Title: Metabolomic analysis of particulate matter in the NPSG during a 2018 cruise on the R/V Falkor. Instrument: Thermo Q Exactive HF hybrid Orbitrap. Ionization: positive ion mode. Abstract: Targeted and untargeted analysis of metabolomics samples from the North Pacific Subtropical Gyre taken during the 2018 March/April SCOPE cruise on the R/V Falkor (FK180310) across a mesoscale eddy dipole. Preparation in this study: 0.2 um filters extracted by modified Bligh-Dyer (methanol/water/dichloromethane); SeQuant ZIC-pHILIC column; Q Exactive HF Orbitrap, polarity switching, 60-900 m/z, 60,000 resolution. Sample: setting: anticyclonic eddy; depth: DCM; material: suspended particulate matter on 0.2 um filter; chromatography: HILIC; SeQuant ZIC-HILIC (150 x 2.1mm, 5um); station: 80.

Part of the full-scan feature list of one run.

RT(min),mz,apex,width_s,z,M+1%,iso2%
11.92,207.102,3.7e4,15,-,-,-
11.92,222.149,3.7e4,14,-,-,-
11.93,290.196,1.2e5,194,-,-,-
11.93,408.259,8.3e4,190,-,-,-
11.93,264.181,5.0e4,54,-,-,-
11.93,220.118,4.5e4,37,-,-,-
11.93,115.095,3.9e4,6,-,-,-
11.93,140.067,3.8e4,9,-,-,-
11.95,101.071,5.1e4,6,-,-,-
11.96,410.239,4.9e4,45,-,-,-
11.96,308.991,4.0e4,23,-,-,-
11.96,278.212,3.6e4,7,-,-,-
11.96,96.089,3.5e4,21,-,-,-
11.99,152.047,4.8e4,12,-,-,-
11.99,501.914,4.4e4,55,-,-,-
11.99,84.045,4.2e4,7,-,-,-
11.99,138.055,3.7e4,9,-,-,-
12.01,209.154,4.8e4,108,-,-,-
12.01,154.123,4.4e4,62,-,-,-
12.01,203.092,4.3e4,15,-,-,-
12.02,143.067,6.1e4,83,-,-,-
12.02,198.149,4.8e4,29,-,-,-
12.02,432.260,4.6e4,6,-,-,-
12.02,176.026,3.9e4,22,-,-,-
12.05,167.143,5.1e4,15,-,-,-
12.05,434.275,3.7e4,22,-,-,-
12.07,139.087,3.7e4,5,-,-,-
12.11,153.127,4.9e4,94,-,-,-
12.11,175.112,4.0e4,46,-,-,-
12.11,183.113,3.5e4,7,-,-,-
12.13,231.983,1.2e5,169,-,-,-
12.13,196.097,5.1e4,40,-,-,-
12.13,120.973,4.7e4,85,-,-,-
12.13,83.536,4.6e4,13,-,-,-
12.13,199.181,4.5e4,33,-,-,-
12.13,207.138,4.4e4,7,-,-,-
12.13,177.055,4.1e4,7,-,-,-
12.13,101.071,4.0e4,14,-,-,-
12.13,83.086,3.9e4,18,-,-,-
12.13,318.112,3.6e4,24,-,-,-
12.15,152.082,4.4e4,23,-,-,-
12.15,114.956,4.2e4,18,-,-,-
12.18,152.036,5.1e4,118,-,-,-
12.18,202.108,3.7e4,16,-,-,-
12.19,269.175,6.4e4,200,-,-,-
12.19,236.953,4.0e4,14,-,-,-
12.19,228.160,3.8e4,18,-,-,-
12.19,454.961,3.8e4,9,-,-,-
12.21,95.050,7.3e4,15,-,-,-
12.21,285.030,5.9e4,87,-,-,-
12.21,216.006,4.6e4,75,-,-,-
12.21,83.050,4.4e4,51,-,-,-
12.22,272.186,4.2e4,13,-,-,-
12.22,101.028,4.0e4,19,-,-,-
12.22,498.950,3.9e4,11,-,-,-
12.22,397.971,3.6e4,7,-,-,-
12.25,95.049,6.8e4,5,-,-,-
12.25,227.212,5.0e4,72,-,-,-
12.25,157.029,4.9e4,66,-,-,-
12.25,222.149,4.6e4,6,-,-,-
12.25,330.191,4.1e4,30,-,-,-
12.25,87.056,3.9e4,18,-,-,-
12.25,244.191,3.7e4,12,-,-,-
12.25,438.270,3.7e4,9,-,-,-
12.25,402.249,3.5e4,24,-,-,-
12.27,313.144,5.1e4,78,-,-,-
12.27,188.092,3.8e4,5,-,-,-
12.28,179.143,5.4e4,53,-,-,-
12.28,422.275,4.8e4,66,-,-,-
12.28,344.207,4.2e4,4,-,-,-
12.28,98.995,3.9e4,4,-,-,-
12.28,140.067,3.7e4,25,-,-,-
12.28,224.037,3.6e4,11,-,-,-
12.30,138.100,3.8e4,7,-,-,-
12.30,83.536,3.8e4,6,-,-,-
12.30,232.119,3.6e4,23,-,-,-
12.33,199.006,6.9e4,197,-,-,-
12.33,83.038,5.6e4,26,-,-,-
12.33,143.107,4.5e4,43,-,-,-
12.33,310.186,3.7e4,8,-,-,-
12.34,360.202,4.8e4,42,-,-,-
12.34,185.154,4.3e4,19,-,-,-
12.36,173.117,3.9e4,38,-,-,-
12.36,203.092,3.9e4,15,-,-,-
12.36,273.170,3.8e4,9,-,-,-
12.36,165.114,3.7e4,17,-,-,-
12.36,422.238,3.5e4,26,-,-,-
12.38,173.993,5.9e4,116,-,-,-
12.38,178.123,4.6e4,46,-,-,-
12.38,308.991,4.6e4,18,-,-,-
12.38,261.134,4.1e4,23,-,-,-
12.38,183.113,3.5e4,11,-,-,-
12.39,214.144,4.1e4,31,-,-,-
12.39,388.233,3.7e4,13,-,-,-
12.39,195.975,3.5e4,11,-,-,-
12.41,83.536,5.5e4,5,-,-,-
12.41,198.009,5.2e4,59,-,-,-
12.41,219.989,3.8e4,10,-,-,-
12.41,498.951,3.8e4,19,-,-,-
12.42,239.985,9.8e4,178,-,-,-
12.42,98.995,4.3e4,25,-,-,-
12.42,259.118,4.0e4,11,-,-,-
12.42,284.988,4.0e4,14,-,-,-
12.42,313.165,3.9e4,7,-,-,-
12.44,142.123,4.6e4,32,-,-,-
12.45,100.113,1.7e5,209,-,-,-
12.45,190.957,5.3e4,57,-,-,-
12.45,183.035,3.7e4,12,-,-,-
12.47,207.102,3.7e4,10,-,-,-
12.50,192.062,7.3e4,192,-,-,-
12.50,207.073,4.8e4,37,-,-,-
12.50,224.128,3.9e4,19,-,-,-
12.50,106.038,3.6e4,31,-,-,-
12.50,275.149,3.5e4,27,-,-,-
12.51,93.041,4.6e4,9,-,-,-
12.51,272.149,4.4e4,7,-,-,-
12.51,156.983,4.0e4,50,-,-,-
12.51,346.186,3.7e4,14,-,-,-
12.53,179.054,4.7e4,33,-,-,-
12.53,376.197,3.6e4,14,-,-,-
12.54,63.064,1.3e5,88,-,-,-
12.54,87.056,4.1e4,19,-,-,-
12.56,114.956,4.9e4,31,-,-,-
12.56,228.131,3.7e4,9,-,-,-
12.57,95.546,5.5e4,30,-,-,-
12.57,96.089,3.9e4,11,-,-,-
12.57,101.080,3.9e4,8,-,-,-
12.59,191.107,3.9e4,5,-,-,-
12.60,157.980,4.6e4,46,-,-,-
12.60,131.082,3.8e4,18,-,-,-
12.63,235.913,8.6e4,310,-,-,-
12.63,172.133,5.6e4,123,-,-,-
12.63,83.086,4.5e4,16,-,-,-
12.63,287.149,4.0e4,5,-,-,-
12.70,81.071,8.0e4,470,-,-,-
12.70,122.072,4.3e4,25,-,-,-
12.70,251.164,4.2e4,19,-,-,-
12.71,438.270,4.2e4,14,-,-,-
12.71,308.991,3.9e4,19,-,-,-
12.71,284.988,3.7e4,5,-,-,-
12.71,176.026,3.6e4,26,-,-,-
12.73,224.037,4.7e4,26,-,-,-
12.73,83.536,4.3e4,22,-,-,-
12.73,290.269,3.8e4,9,-,-,-
12.73,294.155,3.7e4,6,-,-,-
12.73,130.967,3.6e4,10,-,-,-
12.74,101.026,2.6e5,193,-,-,-
12.74,153.033,6.6e4,193,-,-,-
12.74,279.159,3.5e4,6,-,-,-
12.76,149.060,4.4e4,16,-,-,-
12.76,272.186,4.0e4,14,-,-,-
12.76,414.981,4.0e4,15,-,-,-
12.76,152.047,4.0e4,33,-,-,-
12.76,260.186,3.8e4,12,-,-,-
12.77,123.007,6.7e4,189,-,-,-
12.77,240.998,5.0e4,74,-,-,-
12.79,118.035,1.7e5,195,-,-,-
12.79,95.050,7.6e4,24,-,-,-
12.79,330.191,5.0e4,20,-,-,-
12.79,143.011,5.0e4,49,-,-,-
12.79,221.117,3.9e4,11,-,-,-
12.79,232.118,3.8e4,10,-,-,-
12.79,105.954,3.7e4,24,-,-,-
12.79,199.181,3.7e4,15,-,-,-
12.80,192.102,3.6e4,5,-,-,-
12.82,140.021,8.4e4,128,-,-,-
12.85,266.160,4.5e4,11,-,-,-
12.85,153.127,4.3e4,19,-,-,-
12.85,185.154,3.9e4,9,-,-,-
12.85,96.089,3.5e4,8,-,-,-
12.86,95.049,8.0e4,6,-,-,-
12.86,231.123,4.2e4,8,-,-,-
12.86,246.134,3.7e4,6,-,-,-
12.88,369.050,7.6e4,14,-,-,-
12.88,285.005,7.6e4,13,-,-,-
12.88,286.001,7.6e4,10,-,-,-
12.88,299.981,6.7e4,7,-,-,-
12.88,304.978,6.6e4,7,-,-,-
12.88,182.024,5.9e4,50,-,-,-
12.88,349.969,5.5e4,4,-,-,-
12.88,350.964,4.9e4,5,-,-,-
12.88,202.108,4.5e4,26,-,-,-
12.88,228.159,4.4e4,11,-,-,-
12.88,337.205,4.2e4,25,-,-,-
12.89,165.128,4.6e4,13,-,-,-
12.89,167.143,4.3e4,46,-,-,-
12.91,182.045,6.5e4,70,-,-,-
12.91,365.958,5.9e4,16,-,-,-
12.91,244.975,5.6e4,11,-,-,-
12.91,297.170,5.1e4,24,-,-,-
12.91,141.001,4.1e4,45,-,-,-
12.92,125.060,1.8e5,414,-,-,-
12.92,107.086,1.5e5,493,-,-,-
12.92,241.144,1.4e5,275,-,-,-
12.92,251.985,1.3e5,62,-,-,-
12.92,243.123,1.3e5,296,-,-,-
12.92,130.159,9.4e4,14,-,-,-
12.92,167.071,9.0e4,24,-,-,-
12.92,340.945,8.8e4,59,-,-,-
12.92,223.097,6.4e4,73,-,-,-
